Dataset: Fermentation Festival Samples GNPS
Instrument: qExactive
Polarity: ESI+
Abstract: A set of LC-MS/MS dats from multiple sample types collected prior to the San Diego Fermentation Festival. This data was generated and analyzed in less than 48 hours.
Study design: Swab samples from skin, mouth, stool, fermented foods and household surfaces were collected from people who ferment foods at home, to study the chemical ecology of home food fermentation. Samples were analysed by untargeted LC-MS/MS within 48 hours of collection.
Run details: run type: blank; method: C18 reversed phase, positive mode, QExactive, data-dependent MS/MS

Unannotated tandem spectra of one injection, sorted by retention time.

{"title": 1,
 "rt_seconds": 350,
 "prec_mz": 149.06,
 "productMz": [105.0338, 107.0492, 111.0442, 121.0285, 121.0396, 121.1014, 131.0493, 131.0858, 149.0596],
 "intensity": [38, 7, 4, 81, 12, 13, 12, 3, 100]}

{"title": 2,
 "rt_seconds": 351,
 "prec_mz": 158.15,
 "productMz": [102.0917, 106.9923, 125.0026, 140.8533, 158.1538],
 "intensity": [25, 8, 10, 2, 100]}

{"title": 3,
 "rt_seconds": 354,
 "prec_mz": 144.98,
 "productMz": [103.9558, 121.9662, 122.0193, 144.9821],
 "intensity": [14, 100, 42, 4]}

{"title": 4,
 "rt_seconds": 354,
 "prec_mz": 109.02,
 "productMz": [109.0651, 109.0763, 109.1013],
 "intensity": [70, 98, 100]}

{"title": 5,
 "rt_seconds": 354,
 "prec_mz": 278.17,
 "productMz": [123.0441, 166.0492, 179.1064, 213.9219, 219.1740, 222.1122, 235.1688, 278.1732],
 "intensity": [11, 24, 35, 3, 14, 100, 15, 21]}

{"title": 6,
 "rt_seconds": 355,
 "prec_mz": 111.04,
 "productMz": [102.9567, 106.0151],
 "intensity": [100, 65]}

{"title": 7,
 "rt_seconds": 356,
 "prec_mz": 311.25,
 "productMz": [109.9253, 116.9622, 209.1172, 226.7720, 237.1114],
 "intensity": [22, 24, 100, 20, 100]}

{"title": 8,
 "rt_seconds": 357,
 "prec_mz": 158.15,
 "productMz": [102.0915, 106.9923, 125.0025, 158.1538],
 "intensity": [21, 7, 7, 100]}

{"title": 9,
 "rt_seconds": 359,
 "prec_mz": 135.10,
 "productMz": [105.0701, 107.0495, 107.0858, 109.0649],
 "intensity": [13, 15, 100, 3]}

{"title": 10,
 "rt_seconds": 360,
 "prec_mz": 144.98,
 "productMz": [103.9559, 121.9663, 122.0194, 144.9823],
 "intensity": [14, 100, 27, 4]}

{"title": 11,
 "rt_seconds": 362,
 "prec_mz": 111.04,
 "productMz": [102.9566],
 "intensity": [100]}

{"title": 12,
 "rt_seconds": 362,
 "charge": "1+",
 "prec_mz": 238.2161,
 "productMz": [112.0757, 121.1010, 132.8730, 133.1039, 133.9325, 150.1273, 151.1353, 154.1225, 168.1379, 178.1445, 178.1592, 196.1691, 205.1950, 238.2158],
 "intensity": [4, 3, 3, 3, 3, 4, 3, 3, 45, 3, 6, 41, 4, 100]}

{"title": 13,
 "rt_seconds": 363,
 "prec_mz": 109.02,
 "productMz": [107.0867],
 "intensity": [100]}

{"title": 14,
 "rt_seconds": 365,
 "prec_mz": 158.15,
 "productMz": [102.0916, 106.9922, 111.9684, 125.0028, 158.1537],
 "intensity": [24, 3, 6, 4, 100]}

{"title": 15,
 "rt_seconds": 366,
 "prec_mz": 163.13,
 "productMz": [105.0338, 116.9663, 132.0807, 139.9821, 145.0652],
 "intensity": [12, 31, 4, 100, 7]}

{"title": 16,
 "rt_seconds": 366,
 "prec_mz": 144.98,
 "productMz": [103.9558, 121.9663, 122.0193],
 "intensity": [12, 100, 22]}

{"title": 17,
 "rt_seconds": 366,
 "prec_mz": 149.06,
 "productMz": [105.0337, 105.0704, 107.0857, 111.0443, 121.0285, 121.0394, 121.0649, 121.1015, 121.9668, 131.0491, 149.0595],
 "intensity": [37, 3, 4, 9, 74, 9, 2, 15, 2, 12, 100]}

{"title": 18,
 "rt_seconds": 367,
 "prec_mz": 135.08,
 "productMz": [105.0704, 107.0496, 107.0858, 109.0651, 135.0804],
 "intensity": [4, 19, 100, 3, 34]}

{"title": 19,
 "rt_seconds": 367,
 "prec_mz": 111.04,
 "productMz": [102.9566],
 "intensity": [100]}

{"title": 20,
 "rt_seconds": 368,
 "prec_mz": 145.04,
 "productMz": [103.9559, 121.9663, 122.0194],
 "intensity": [13, 100, 17]}

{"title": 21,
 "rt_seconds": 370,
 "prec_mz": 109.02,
 "productMz": [103.1040],
 "intensity": [100]}

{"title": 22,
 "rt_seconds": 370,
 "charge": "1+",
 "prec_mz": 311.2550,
 "productMz": [109.0142, 198.7639, 209.1171, 236.9283, 237.1112, 311.2551],
 "intensity": [4, 3, 25, 4, 20, 100]}

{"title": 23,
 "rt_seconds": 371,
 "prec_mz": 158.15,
 "productMz": [102.0917, 123.0438, 125.0023, 158.1538],
 "intensity": [27, 2, 4, 100]}

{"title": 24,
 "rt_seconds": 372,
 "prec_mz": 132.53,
 "productMz": [105.0702, 117.9597, 118.9673, 122.0188],
 "intensity": [54, 100, 13, 9]}

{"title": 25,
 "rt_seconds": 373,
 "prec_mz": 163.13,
 "productMz": [105.0339, 116.9662, 135.0801, 139.9821, 145.0650],
 "intensity": [17, 30, 4, 100, 8]}

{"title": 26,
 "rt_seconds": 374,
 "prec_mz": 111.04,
 "productMz": [102.9568, 106.0154],
 "intensity": [100, 97]}

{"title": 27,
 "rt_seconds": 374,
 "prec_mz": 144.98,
 "productMz": [103.9559, 121.9663, 122.0194],
 "intensity": [13, 100, 19]}

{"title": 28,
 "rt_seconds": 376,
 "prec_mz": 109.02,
 "productMz": [107.0498],
 "intensity": [100]}

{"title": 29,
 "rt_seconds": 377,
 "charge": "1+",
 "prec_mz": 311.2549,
 "productMz": [183.1022, 209.1175, 227.8585, 237.1118, 311.2546],
 "intensity": [5, 28, 6, 24, 100]}

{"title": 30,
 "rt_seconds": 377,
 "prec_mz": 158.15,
 "productMz": [102.0918, 106.9922, 115.9646, 125.0023, 158.1537],
 "intensity": [19, 3, 2, 7, 100]}
